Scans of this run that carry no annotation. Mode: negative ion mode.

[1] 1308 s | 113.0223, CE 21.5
59.049 1
68.994 100

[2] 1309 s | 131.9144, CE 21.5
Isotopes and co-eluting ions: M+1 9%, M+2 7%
50.797 2
54.823 1
57.219 2
59.182 2
68.651 2
96.571 2
97.265 6
97.271 3
99.924 9
100.932 6
115.919 100
124.811 2

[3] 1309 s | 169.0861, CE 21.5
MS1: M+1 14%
71.049 7
99.851 5
125.096 100
169.086 41

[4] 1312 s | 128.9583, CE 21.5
70.988 100
85.028 40

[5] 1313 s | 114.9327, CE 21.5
68.994 78
97.930 7
99.924 62
114.933 100

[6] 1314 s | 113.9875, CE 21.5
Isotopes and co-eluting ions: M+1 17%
51.998 2
57.033 3
59.049 3
68.994 100
69.998 91
97.930 4
113.988 23

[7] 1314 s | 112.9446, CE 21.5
59.049 1
68.994 100

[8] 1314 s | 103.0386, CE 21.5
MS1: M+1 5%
57.033 100
59.049 19
103.039 28

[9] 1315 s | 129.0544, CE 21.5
85.028 100
108.140 68
129.055 88

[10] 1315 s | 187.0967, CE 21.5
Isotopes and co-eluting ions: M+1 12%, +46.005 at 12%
61.092 3
99.924 4
125.096 34
142.897 14
143.898 14
158.892 19
159.893 24
187.097 100

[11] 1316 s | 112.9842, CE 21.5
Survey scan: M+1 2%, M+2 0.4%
68.994 100
70.915 1
112.984 10

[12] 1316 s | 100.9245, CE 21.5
77.095 4
100.925 100

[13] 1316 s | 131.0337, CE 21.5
69.997 44
70.001 100
85.064 19
87.043 58
99.924 34
113.925 91
131.034 38

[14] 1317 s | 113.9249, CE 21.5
57.033 4
59.049 3
68.994 100
69.998 96
97.930 7
113.925 66

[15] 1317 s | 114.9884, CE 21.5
52.976 5
65.899 4
68.994 71
70.973 17
90.916 4
97.930 12
99.924 100
114.989 7

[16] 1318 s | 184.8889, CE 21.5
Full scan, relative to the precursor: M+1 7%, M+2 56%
91.038 4
140.899 65
141.091 22
156.894 100
184.889 21

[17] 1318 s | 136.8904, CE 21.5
93.033 15
93.044 7
98.890 3
136.891 100

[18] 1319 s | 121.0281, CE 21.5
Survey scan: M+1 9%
70.916 15
70.920 6
121.028 100

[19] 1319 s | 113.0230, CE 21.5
59.049 1
68.994 100

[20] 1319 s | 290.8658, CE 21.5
164.888 7
258.875 100

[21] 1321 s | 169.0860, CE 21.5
125.096 100
163.036 5
169.086 39

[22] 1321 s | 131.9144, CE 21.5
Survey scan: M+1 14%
76.107 1
99.924 10
100.932 7
115.919 100

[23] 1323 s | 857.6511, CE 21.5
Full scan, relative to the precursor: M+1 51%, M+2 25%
66.446 9
69.605 62
69.609 100
77.698 10
133.544 12
148.451 13
174.131 10
462.544 12

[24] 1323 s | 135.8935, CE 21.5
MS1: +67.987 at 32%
55.093 4
64.156 4
70.807 16
70.811 13
123.894 4
135.893 100

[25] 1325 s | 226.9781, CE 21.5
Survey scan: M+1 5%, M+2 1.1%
68.994 7
70.900 5
112.984 100
115.919 1
158.975 2

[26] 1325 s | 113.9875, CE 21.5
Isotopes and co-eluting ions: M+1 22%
57.033 3
59.049 3
68.994 100
69.998 88
71.006 11
71.010 4
97.930 9
103.957 2
113.988 16

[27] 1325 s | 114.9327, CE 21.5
68.994 38
69.998 2
97.930 8
99.924 58
114.933 100

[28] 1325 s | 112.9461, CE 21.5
59.049 1
68.994 100

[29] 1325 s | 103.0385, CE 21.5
57.033 100
100.917 10
100.925 14
103.039 37

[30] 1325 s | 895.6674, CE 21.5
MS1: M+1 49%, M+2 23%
297.064 95
381.762 96
403.340 89
512.994 100

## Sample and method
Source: Solanum lycopersicum
MS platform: Thermo Q Exactive Plus Orbitrap
Strain: Moneymaker
Method: C30 reversed phase, negative mode
Extract: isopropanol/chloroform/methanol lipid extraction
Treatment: hypoxia (48 h waterlogging)
Material: roots
Sample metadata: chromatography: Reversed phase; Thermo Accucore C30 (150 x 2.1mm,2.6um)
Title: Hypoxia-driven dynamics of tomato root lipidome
